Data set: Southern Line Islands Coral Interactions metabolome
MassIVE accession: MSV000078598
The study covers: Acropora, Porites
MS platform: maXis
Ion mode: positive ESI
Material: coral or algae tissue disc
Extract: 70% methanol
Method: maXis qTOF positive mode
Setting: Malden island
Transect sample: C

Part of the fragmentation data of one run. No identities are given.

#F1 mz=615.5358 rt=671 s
613.458 : 100
615.532 : 97
613.515 : 67
612.405 : 60
613.913 : 58
226.954 : 53
613.535 : 39
613.547 : 36
216.923 : 35
612.549 : 34
541.516 : 30
613.339 : 30
501.464 : 28
612.919 : 28
391.232 : 26
216.767 : 25
389.269 : 25
612.463 : 24
555.525 : 24
557.499 : 24
263.126 : 23
485.406 : 23
337.207 : 23
159.068 : 22
515.480 : 22
555.406 : 22
347.215 : 22
344.237 : 21

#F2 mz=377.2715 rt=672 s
375.172 : 100
123.039 : 82
375.288 : 75
317.217 : 63
109.108 : 54
282.106 : 54
207.099 : 52
331.271 : 50
194.125 : 46
311.078 : 46
235.129 : 45
203.179 : 44
248.223 : 44
242.155 : 42
377.277 : 42
307.232 : 41
375.223 : 41
161.087 : 40
205.119 : 40
209.117 : 40
253.144 : 40
123.112 : 39
125.097 : 39
165.088 : 39
233.074 : 39
159.123 : 38
263.076 : 38
315.227 : 38

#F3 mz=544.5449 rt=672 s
542.503 : 100
485.391 : 94
542.573 : 81
541.497 : 80
431.349 : 77
471.293 : 73
527.454 : 67
512.328 : 62
483.271 : 60
541.423 : 60
279.198 : 58
479.290 : 57
510.352 : 57
115.079 : 56
164.919 : 56
511.328 : 56
445.376 : 55
542.412 : 54
458.411 : 53
226.951 : 52
485.354 : 52
523.147 : 52
496.345 : 51
501.399 : 51
542.339 : 51
339.168 : 50
362.274 : 50
483.366 : 50

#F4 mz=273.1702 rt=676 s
273.167 : 100
123.007 : 33
135.003 : 29
158.960 : 26
256.169 : 25
185.106 : 25
196.102 : 24
159.073 : 22
93.059 : 20
146.999 : 20
270.898 : 4

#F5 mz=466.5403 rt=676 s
466.538 : 100
463.305 : 23
464.310 : 22
123.042 : 13
193.078 : 10
464.394 : 9
229.238 : 9
127.035 : 8
333.203 : 8
251.120 : 8
403.312 : 8
407.319 : 8
377.285 : 8
399.291 : 7
125.119 : 7
235.130 : 7
261.127 : 7
279.136 : 7
366.241 : 7
163.117 : 7
265.137 : 7
351.246 : 7
463.356 : 7
135.116 : 7
173.082 : 7
273.160 : 7
381.161 : 7
329.171 : 7

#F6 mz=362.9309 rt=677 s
158.964 : 100
361.268 : 81
361.230 : 69
361.206 : 48
226.949 : 32
303.163 : 26
123.042 : 22
179.104 : 20
251.122 : 19
345.209 : 19
305.215 : 16
71.025 : 16
327.183 : 16
295.117 : 16
165.082 : 15
233.113 : 15
175.945 : 14
249.114 : 13
168.935 : 12
219.094 : 11
275.202 : 11
289.220 : 11
305.184 : 11
192.078 : 11
248.090 : 11
248.175 : 11
288.236 : 11
225.097 : 11

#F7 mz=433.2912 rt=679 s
431.259 : 100
158.963 : 75
431.345 : 73
415.289 : 34
226.952 : 33
345.289 : 33
371.288 : 31
431.378 : 28
361.273 : 24
373.203 : 24
206.212 : 23
387.291 : 22
417.328 : 21
192.147 : 21
247.141 : 21
306.214 : 21
392.255 : 21
109.099 : 20
293.131 : 20
333.210 : 20
375.214 : 20
377.309 : 20
417.181 : 20
295.112 : 19
304.142 : 19
369.315 : 19
166.097 : 19
375.335 : 19

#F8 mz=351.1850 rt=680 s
349.187 : 100
193.084 : 78
237.135 : 62
349.219 : 58
332.206 : 52
194.088 : 48
179.148 : 46
123.037 : 45
142.939 : 44
162.107 : 43
204.147 : 43
235.131 : 42
209.077 : 40
333.154 : 40
148.940 : 39
209.120 : 39
149.100 : 35
264.129 : 35
293.176 : 35
349.258 : 35
291.119 : 33
202.201 : 32
207.144 : 32
228.171 : 32
263.121 : 32
294.132 : 32
263.156 : 31
281.144 : 30

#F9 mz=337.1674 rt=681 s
137.094 : 100
107.072 : 61
123.086 : 57
113.100 : 51
164.112 : 49
277.137 : 47
335.140 : 47
123.037 : 46
223.091 : 44
248.213 : 43
275.167 : 43
165.090 : 42
133.099 : 41
189.020 : 41
237.117 : 41
252.142 : 40
237.139 : 39
279.082 : 39
279.156 : 39
136.049 : 38
194.094 : 38
254.756 : 38
279.115 : 38
247.170 : 36
250.854 : 36
275.129 : 36
181.079 : 34
132.998 : 33

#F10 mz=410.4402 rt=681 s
410.434 : 100
158.153 : 76
186.184 : 14
172.170 : 6
159.162 : 6
181.084 : 5
200.203 : 5
408.259 : 5
140.142 : 4
343.219 : 4
339.204 : 4
168.219 : 4
86.123 : 4
125.130 : 4
311.204 : 4
141.143 : 3
199.187 : 3
408.287 : 3
337.191 : 3
97.985 : 3
122.041 : 3
219.037 : 3
191.025 : 3
210.082 : 3
253.147 : 3
408.416 : 3
165.046 : 3
168.183 : 3

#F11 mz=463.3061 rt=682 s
461.277 : 100
461.353 : 88
461.318 : 67
401.186 : 53
460.417 : 47
309.129 : 44
320.189 : 42
460.367 : 42
403.310 : 36
321.120 : 34
337.203 : 31
460.340 : 31
236.137 : 30
81.087 : 28
139.074 : 28
181.082 : 28
179.185 : 28
401.328 : 28
417.333 : 27
445.287 : 27
461.780 : 27
158.963 : 27
221.117 : 27
135.020 : 26
135.117 : 26
279.148 : 26
349.203 : 26
399.318 : 26

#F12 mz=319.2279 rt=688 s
193.086 : 100
261.114 : 98
219.103 : 96
251.125 : 93
136.087 : 89
262.092 : 81
263.092 : 78
95.081 : 76
120.060 : 74
263.124 : 74
261.142 : 72
233.144 : 70
203.108 : 69
229.849 : 69
317.195 : 67
178.108 : 65
194.091 : 59
286.795 : 52
233.122 : 41
249.111 : 39
194.785 : 37
254.064 : 31
245.146 : 28
263.160 : 20
270.992 : 9

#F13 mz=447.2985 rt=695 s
447.292 : 100
445.359 : 17
445.279 : 16
341.190 : 10
445.321 : 10
445.252 : 8
319.230 : 7
445.236 : 7
377.187 : 5
179.068 : 5
321.195 : 5
359.244 : 5
387.312 : 5
401.234 : 5
226.949 : 5
315.015 : 5
221.940 : 5
361.952 : 5
382.170 : 5
109.099 : 5
165.092 : 5
178.991 : 5
319.321 : 5
347.186 : 5
350.402 : 5
307.151 : 5
235.951 : 5
319.180 : 5

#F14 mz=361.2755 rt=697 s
226.953 : 100
158.967 : 88
303.198 : 81
289.172 : 79
359.204 : 71
209.125 : 64
291.118 : 60
301.153 : 60
345.238 : 57
304.197 : 56
359.687 : 55
184.897 : 54
305.132 : 54
235.092 : 52
278.055 : 52
127.110 : 50
205.124 : 50
119.089 : 49
139.112 : 49
191.017 : 49
133.057 : 48
143.107 : 45
151.913 : 45
327.053 : 45
163.109 : 44
179.068 : 44
239.844 : 44
245.838 : 44

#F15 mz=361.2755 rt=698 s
158.963 : 100
359.212 : 53
261.126 : 46
157.086 : 44
321.174 : 41
122.099 : 39
191.111 : 39
226.953 : 39
115.094 : 38
303.147 : 38
301.182 : 36
188.115 : 35
359.148 : 34
327.151 : 34
339.399 : 34
90.979 : 33
125.092 : 33
307.148 : 33
314.192 : 32
195.132 : 31
235.130 : 31
263.153 : 31
301.148 : 31
304.191 : 31
137.094 : 30
221.105 : 30
303.195 : 30
218.126 : 30

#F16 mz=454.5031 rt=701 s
454.500 : 100
254.280 : 27
436.493 : 23
230.251 : 18
452.529 : 17
237.145 : 17
392.248 : 16
255.281 : 14
223.086 : 14
193.194 : 12
257.157 : 12
240.257 : 12
98.102 : 12
193.089 : 12
411.271 : 12
411.329 : 12
293.181 : 11
315.157 : 11
321.192 : 11
366.061 : 11
385.235 : 11
389.264 : 11
171.139 : 11
371.220 : 11
135.111 : 11
173.131 : 11
430.796 : 11
158.970 : 10

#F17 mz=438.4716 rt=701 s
438.467 : 100
436.268 : 16
436.324 : 16
214.215 : 12
284.307 : 11
186.180 : 10
419.323 : 9
221.084 : 9
136.043 : 8
399.137 : 8
371.171 : 8
93.951 : 8
123.035 : 8
142.939 : 8
137.127 : 7
265.175 : 7
331.141 : 7
338.373 : 7
227.067 : 7
168.897 : 7
227.130 : 7
235.166 : 7
323.114 : 7
143.120 : 7
151.146 : 7
181.082 : 7
201.162 : 7
223.086 : 7

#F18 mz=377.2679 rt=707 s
375.245 : 100
377.266 : 73
319.222 : 52
111.081 : 37
123.044 : 35
121.062 : 35
361.183 : 35
307.137 : 33
194.093 : 33
137.033 : 32
261.146 : 31
277.176 : 31
191.061 : 30
285.071 : 29
302.162 : 29
232.105 : 29
275.161 : 29
317.218 : 29
107.971 : 28
267.057 : 28
275.194 : 28
299.146 : 28
179.108 : 27
194.054 : 27
276.156 : 27
201.048 : 27
203.102 : 27
309.156 : 27

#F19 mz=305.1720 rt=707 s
115.986 : 100
191.107 : 100
193.090 : 90
215.184 : 90
303.116 : 87
195.070 : 85
212.242 : 85
239.094 : 79
228.026 : 77
247.101 : 75
135.048 : 67
219.854 : 65
239.846 : 60
303.173 : 58
303.301 : 52
118.958 : 37

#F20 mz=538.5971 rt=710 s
538.594 : 100
536.582 : 86
282.316 : 60
284.289 : 46
254.279 : 41
283.317 : 33
257.262 : 30
255.283 : 30
200.954 : 27
536.310 : 26
282.285 : 25
169.091 : 21
285.294 : 20
323.181 : 20
209.088 : 19
209.128 : 19
133.982 : 19
283.287 : 19
474.170 : 19
180.098 : 18
95.085 : 18
137.133 : 18
221.149 : 18
492.545 : 18
520.579 : 18
189.053 : 17
237.102 : 17
307.147 : 17

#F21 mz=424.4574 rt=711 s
172.169 : 100
137.052 : 62
123.045 : 60
217.057 : 50
265.104 : 42
121.065 : 39
219.748 : 39
295.195 : 38
111.008 : 36
358.209 : 36
109.102 : 36
191.031 : 36
193.083 : 34
220.096 : 34
138.065 : 34
221.116 : 34
309.175 : 34
387.210 : 34
97.103 : 33
337.195 : 33
201.198 : 32
223.095 : 31
296.180 : 31
368.192 : 31
421.240 : 31
191.177 : 31
192.116 : 31
251.160 : 31

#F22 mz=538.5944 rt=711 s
538.589 : 100
284.297 : 89
536.573 : 69
285.295 : 26
256.264 : 25
535.590 : 25
283.318 : 24
242.248 : 21
165.098 : 20
282.315 : 19
384.115 : 19
469.259 : 19
111.008 : 19
151.051 : 19
254.285 : 19
255.288 : 19
167.109 : 18
213.073 : 18
354.190 : 18
394.225 : 18
107.012 : 17
521.913 : 17
276.152 : 17
373.024 : 17
492.559 : 17
265.139 : 17
389.332 : 17
132.982 : 16

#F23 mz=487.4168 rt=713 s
487.410 : 100
485.393 : 68
485.356 : 41
226.950 : 38
481.509 : 38
123.044 : 36
485.289 : 36
427.307 : 35
217.104 : 32
386.224 : 30
221.158 : 30
432.354 : 30
109.098 : 29
219.134 : 29
279.211 : 29
333.176 : 29
177.092 : 28
236.211 : 28
349.211 : 28
179.111 : 28
203.099 : 28
291.154 : 28
401.238 : 28
443.445 : 28
289.223 : 27
485.198 : 27
118.974 : 27
151.028 : 27

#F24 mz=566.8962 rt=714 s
226.951 : 100
158.963 : 59
563.373 : 29
284.292 : 24
564.374 : 23
227.951 : 19
565.371 : 16
256.263 : 13
365.196 : 11
564.605 : 10
268.295 : 10
282.307 : 9
109.103 : 9
200.005 : 9
450.374 : 9
492.254 : 8
380.246 : 8
195.040 : 8
513.426 : 8
141.093 : 8
209.013 : 8
417.392 : 8
251.122 : 8
326.110 : 8
502.393 : 8
130.160 : 8
183.062 : 8
271.152 : 7

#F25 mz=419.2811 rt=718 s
417.291 : 100
293.133 : 56
417.228 : 48
249.106 : 41
142.062 : 39
362.925 : 37
289.225 : 35
158.961 : 34
292.124 : 34
347.169 : 34
264.100 : 33
293.157 : 33
315.195 : 33
320.182 : 33
215.064 : 32
303.222 : 32
219.123 : 31
239.073 : 31
385.242 : 31
111.006 : 30
127.034 : 29
308.164 : 29
357.200 : 29
416.230 : 29
155.064 : 29
193.086 : 29
375.206 : 29
359.185 : 28

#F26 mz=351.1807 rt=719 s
349.182 : 100
95.087 : 31
291.122 : 28
303.295 : 28
165.054 : 26
224.118 : 26
331.191 : 26
147.996 : 25
142.083 : 24
133.098 : 24
108.081 : 23
169.051 : 23
234.101 : 23
291.156 : 23
291.186 : 22
351.180 : 22
181.087 : 22
203.096 : 22
272.162 : 22
287.189 : 21
121.064 : 20
123.121 : 20
130.157 : 20
126.029 : 20
306.189 : 20
111.115 : 19
165.082 : 19
137.103 : 18

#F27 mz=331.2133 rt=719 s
331.211 : 100
287.207 : 10
229.098 : 9
314.242 : 9
150.059 : 9
229.861 : 9
169.052 : 8
261.120 : 8
289.129 : 8
121.100 : 7
205.079 : 7
188.017 : 7
218.146 : 7
240.180 : 7
240.266 : 7
119.085 : 7
316.904 : 7
108.077 : 7
203.139 : 6
329.170 : 6
132.995 : 6
307.061 : 5
275.093 : 5
307.197 : 5
188.145 : 4
329.197 : 4
261.220 : 2

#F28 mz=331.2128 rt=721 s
331.208 : 100
300.743 : 8
95.086 : 8
197.075 : 7
329.193 : 7
123.079 : 7
170.998 : 7
191.111 : 7
197.111 : 6
260.198 : 6
291.197 : 6
182.088 : 6
193.102 : 6
275.149 : 5
157.078 : 5
183.067 : 5
235.096 : 5
287.196 : 5
298.170 : 5
152.045 : 5
259.155 : 5
119.091 : 5
152.114 : 5
315.206 : 5
271.136 : 5
324.940 : 5
196.101 : 4
313.191 : 4

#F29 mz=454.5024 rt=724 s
454.497 : 100
452.485 : 36
226.254 : 29
436.514 : 23
254.286 : 22
258.282 : 16
399.305 : 16
111.084 : 16
282.314 : 16
452.277 : 15
151.073 : 15
217.083 : 15
296.328 : 15
172.172 : 15
191.111 : 14
243.061 : 14
326.181 : 14
434.232 : 14
195.100 : 14
227.252 : 14
244.873 : 14
277.940 : 14
301.905 : 14
266.107 : 13
319.184 : 13
250.971 : 13
298.315 : 13
369.195 : 12

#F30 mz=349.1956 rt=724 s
347.210 : 100
347.166 : 76
125.061 : 65
205.088 : 65
235.129 : 65
215.027 : 63
111.004 : 62
221.017 : 58
221.135 : 58
167.071 : 56
173.061 : 54
123.115 : 51
164.937 : 51
251.094 : 51
289.169 : 51
77.883 : 49
108.057 : 49
163.071 : 49
291.147 : 49
95.082 : 48
293.169 : 48
137.022 : 47
262.186 : 47
200.082 : 42
219.115 : 42
286.227 : 41
291.141 : 41
259.134 : 39

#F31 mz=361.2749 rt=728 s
158.963 : 100
359.206 : 68
105.071 : 55
261.177 : 47
217.045 : 43
277.199 : 41
213.107 : 41
268.954 : 41
295.112 : 41
295.146 : 39
361.272 : 39
124.121 : 38
307.236 : 38
226.949 : 37
245.102 : 37
249.104 : 37
304.159 : 36
123.044 : 35
193.108 : 35
254.184 : 35
293.122 : 35
293.163 : 35
235.086 : 34
237.086 : 34
305.347 : 34
121.104 : 33
275.191 : 33
287.152 : 33

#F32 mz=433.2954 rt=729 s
158.962 : 100
431.352 : 63
431.265 : 57
377.198 : 32
373.293 : 26
374.243 : 26
319.179 : 25
413.232 : 24
90.977 : 23
219.138 : 23
249.105 : 23
221.039 : 23
221.119 : 23
193.084 : 22
295.156 : 22
216.105 : 21
239.082 : 21
125.020 : 21
289.253 : 21
361.304 : 21
111.008 : 21
211.148 : 21
365.178 : 20
365.215 : 20
149.058 : 20
242.777 : 20
222.129 : 19
277.169 : 19

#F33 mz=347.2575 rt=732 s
151.036 : 100
291.123 : 100
290.169 : 96
181.962 : 94
191.067 : 94
289.150 : 92
212.147 : 90
275.166 : 88
345.166 : 88
232.795 : 85
289.092 : 85
247.164 : 83
220.106 : 81
109.098 : 79
113.054 : 79
245.187 : 79
249.315 : 79
345.251 : 79
123.082 : 77
255.150 : 77
177.087 : 75
272.791 : 75
279.175 : 75
280.171 : 73
289.180 : 73
290.145 : 73
303.185 : 71
330.276 : 71

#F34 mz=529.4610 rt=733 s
527.452 : 100
158.965 : 94
226.956 : 93
287.123 : 87
527.414 : 83
263.157 : 69
365.129 : 66
525.609 : 65
320.180 : 62
527.273 : 62
255.064 : 60
336.973 : 60
375.319 : 60
191.020 : 57
267.088 : 56
391.258 : 56
274.117 : 55
291.119 : 55
405.056 : 55
305.229 : 53
227.250 : 52
259.127 : 52
321.117 : 52
363.283 : 52
277.144 : 51
315.189 : 50
391.118 : 50
527.331 : 50

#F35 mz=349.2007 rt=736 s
347.198 : 100
107.100 : 64
191.107 : 60
293.169 : 55
219.182 : 53
289.135 : 53
235.092 : 51
276.302 : 51
153.095 : 50
181.089 : 50
289.101 : 50
291.108 : 49
165.051 : 47
275.161 : 47
287.138 : 47
291.159 : 47
112.117 : 46
212.062 : 45
221.151 : 45
247.219 : 44
247.132 : 42
116.144 : 41
123.041 : 40
192.105 : 38
235.128 : 38
291.227 : 36
191.061 : 35
347.258 : 33

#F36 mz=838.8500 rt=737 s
226.950 : 100
430.912 : 86
362.927 : 63
498.902 : 30
222.130 : 18
522.604 : 17
158.966 : 17
431.924 : 17
835.591 : 15
835.480 : 15
835.646 : 15
702.859 : 14
543.066 : 14
566.894 : 13
507.161 : 12
282.969 : 12
485.259 : 12
564.323 : 12
459.344 : 11
559.534 : 11
421.068 : 11
706.291 : 10
814.614 : 10
438.232 : 10
545.438 : 10
795.482 : 10
387.284 : 10
400.143 : 10

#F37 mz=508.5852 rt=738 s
508.581 : 100
464.517 : 34
505.333 : 20
506.335 : 18
254.283 : 15
465.521 : 12
226.251 : 10
263.117 : 8
492.510 : 8
419.326 : 8
255.288 : 7
282.314 : 7
466.524 : 7
237.111 : 6
240.267 : 6
451.232 : 6
407.213 : 6
177.060 : 5
451.194 : 5
306.071 : 5
506.526 : 5
506.583 : 5
243.091 : 5
146.155 : 5
205.081 : 5
256.265 : 5
195.093 : 5
505.825 : 5

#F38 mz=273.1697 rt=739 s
273.166 : 100
120.087 : 42
113.099 : 38
163.075 : 38
200.985 : 35
144.092 : 31
259.186 : 29
172.121 : 27
129.835 : 23
148.109 : 20
132.903 : 4

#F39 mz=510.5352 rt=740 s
508.580 : 100
464.513 : 45
508.328 : 23
254.282 : 21
465.517 : 16
507.330 : 16
466.520 : 11
441.212 : 8
129.130 : 8
226.251 : 7
492.547 : 7
193.126 : 7
256.264 : 7
284.286 : 7
440.259 : 7
296.295 : 7
111.076 : 6
251.124 : 6
158.962 : 6
186.089 : 6
283.321 : 6
160.123 : 6
482.319 : 6
145.099 : 6
281.142 : 6
507.852 : 6
130.150 : 6
151.146 : 6

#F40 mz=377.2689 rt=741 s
375.237 : 100
321.243 : 31
287.087 : 29
223.088 : 28
315.201 : 28
375.128 : 28
123.119 : 28
289.205 : 27
319.178 : 27
229.872 : 26
280.245 : 26
320.194 : 26
375.286 : 26
237.104 : 25
243.052 : 25
361.205 : 25
311.094 : 24
359.255 : 24
163.073 : 23
249.106 : 23
289.137 : 23
331.182 : 23
196.145 : 23
289.175 : 23
331.262 : 23
317.191 : 22
193.085 : 22
220.140 : 22

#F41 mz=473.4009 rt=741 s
471.337 : 100
471.306 : 96
172.115 : 77
116.051 : 52
471.386 : 47
203.036 : 46
439.291 : 41
429.369 : 40
415.360 : 38
193.081 : 38
239.131 : 34
309.173 : 34
291.233 : 32
363.181 : 32
430.331 : 31
249.134 : 30
363.307 : 30
311.765 : 29
345.215 : 29
442.757 : 29
215.143 : 28
283.028 : 28
314.279 : 28
362.276 : 28
132.992 : 27
272.175 : 27
299.163 : 27
335.179 : 27

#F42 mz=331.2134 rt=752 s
119.085 : 100
329.182 : 70
245.121 : 64
232.141 : 62
287.165 : 62
123.085 : 61
225.111 : 60
215.067 : 58
172.119 : 57
217.091 : 57
111.077 : 55
159.077 : 52
261.109 : 52
279.337 : 52
198.129 : 51
314.198 : 51
273.105 : 49
136.084 : 48
273.147 : 48
268.269 : 47
104.108 : 44
229.082 : 39
241.123 : 36
253.087 : 36
163.075 : 35
219.140 : 35
292.042 : 35
285.219 : 26

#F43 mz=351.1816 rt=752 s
349.190 : 100
235.128 : 58
123.043 : 57
138.064 : 53
245.136 : 51
285.118 : 49
253.163 : 48
292.277 : 47
134.094 : 46
179.062 : 46
249.144 : 46
290.191 : 44
349.253 : 44
349.303 : 42
160.138 : 41
167.101 : 39
294.131 : 39
349.154 : 39
128.074 : 38
223.148 : 38
239.122 : 38
193.085 : 37
115.034 : 36
293.162 : 36
349.223 : 36
97.102 : 35
203.096 : 35
249.188 : 35

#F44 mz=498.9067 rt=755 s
158.965 : 100
496.546 : 88
226.951 : 81
496.278 : 38
254.283 : 36
367.208 : 32
191.108 : 23
496.331 : 21
215.129 : 21
443.355 : 20
495.565 : 18
497.257 : 18
497.316 : 17
495.813 : 16
97.106 : 15
478.545 : 15
450.042 : 14
122.099 : 14
277.193 : 14
172.122 : 13
179.111 : 13
402.124 : 13
496.824 : 13
132.874 : 13
271.323 : 13
311.187 : 12
434.331 : 12
248.100 : 12

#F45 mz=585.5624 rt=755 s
585.558 : 100
583.541 : 36
226.952 : 28
583.387 : 26
583.466 : 26
492.550 : 18
582.360 : 17
242.927 : 17
158.964 : 16
517.381 : 16
525.430 : 16
527.439 : 16
431.348 : 14
235.134 : 14
541.427 : 14
295.157 : 13
389.171 : 13
283.334 : 13
387.258 : 13
582.369 : 13
165.123 : 12
387.222 : 12
447.297 : 12
471.772 : 12
121.107 : 12
518.401 : 12
583.896 : 12
106.953 : 12

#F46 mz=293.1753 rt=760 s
158.962 : 100
173.107 : 50
160.133 : 49
159.100 : 48
243.053 : 44
143.086 : 42
165.049 : 41
248.159 : 41
291.155 : 39
231.139 : 37
275.168 : 34
142.126 : 33
187.109 : 32
164.117 : 29
178.092 : 28
281.100 : 22
108.085 : 12
280.073 : 5

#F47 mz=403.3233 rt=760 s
331.211 : 100
401.229 : 68
95.073 : 63
401.304 : 63
79.967 : 61
220.105 : 60
347.251 : 58
343.262 : 57
136.086 : 55
223.169 : 55
241.201 : 54
315.221 : 54
101.062 : 53
193.083 : 53
345.231 : 53
347.222 : 53
383.261 : 53
255.148 : 52
296.368 : 52
313.203 : 52
327.189 : 52
161.061 : 51
335.220 : 51
184.123 : 49
220.152 : 49
233.122 : 49
149.129 : 48
284.272 : 48

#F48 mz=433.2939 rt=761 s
158.963 : 100
431.264 : 81
431.348 : 50
226.955 : 36
319.176 : 35
349.195 : 29
281.166 : 28
170.054 : 27
206.125 : 27
347.262 : 25
295.159 : 24
333.212 : 23
193.049 : 22
179.068 : 22
193.077 : 22
159.967 : 21
279.197 : 21
385.278 : 21
402.418 : 21
165.054 : 20
207.095 : 20
223.169 : 20
361.281 : 20
431.443 : 20
292.165 : 20
315.113 : 20
371.242 : 19
164.918 : 19

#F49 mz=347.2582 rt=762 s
287.136 : 100
345.356 : 92
273.157 : 90
103.012 : 85
331.194 : 82
179.142 : 79
235.128 : 79
217.162 : 77
207.901 : 75
151.077 : 72
190.055 : 69
122.096 : 64
247.122 : 64
237.108 : 61
277.103 : 61
151.861 : 59
193.085 : 57
219.061 : 57
345.175 : 57
136.081 : 56
243.130 : 54
289.206 : 54
330.159 : 54
291.125 : 51
262.152 : 49
301.177 : 49
263.133 : 48
255.117 : 46

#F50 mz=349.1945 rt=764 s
289.135 : 100
347.205 : 85
291.151 : 50
186.136 : 41
263.020 : 41
205.124 : 38
257.150 : 37
137.098 : 36
276.150 : 36
235.095 : 35
261.184 : 35
281.143 : 35
152.074 : 34
180.143 : 34
277.080 : 33
165.051 : 32
125.105 : 30
267.240 : 30
273.142 : 30
347.251 : 29
295.146 : 28
223.092 : 27
305.201 : 26
291.234 : 25
121.056 : 24
205.072 : 24
302.277 : 24
211.093 : 23

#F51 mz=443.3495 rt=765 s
441.323 : 100
263.120 : 94
181.080 : 76
443.349 : 76
113.064 : 66
333.122 : 56
211.090 : 54
209.073 : 53
385.305 : 51
184.070 : 49
179.105 : 47
343.184 : 46
399.224 : 46
123.037 : 45
178.983 : 45
122.094 : 44
241.037 : 44
177.163 : 43
191.121 : 43
197.103 : 42
327.233 : 42
357.260 : 42
170.938 : 41
425.223 : 41
282.316 : 40
389.312 : 40
427.204 : 40
301.167 : 38
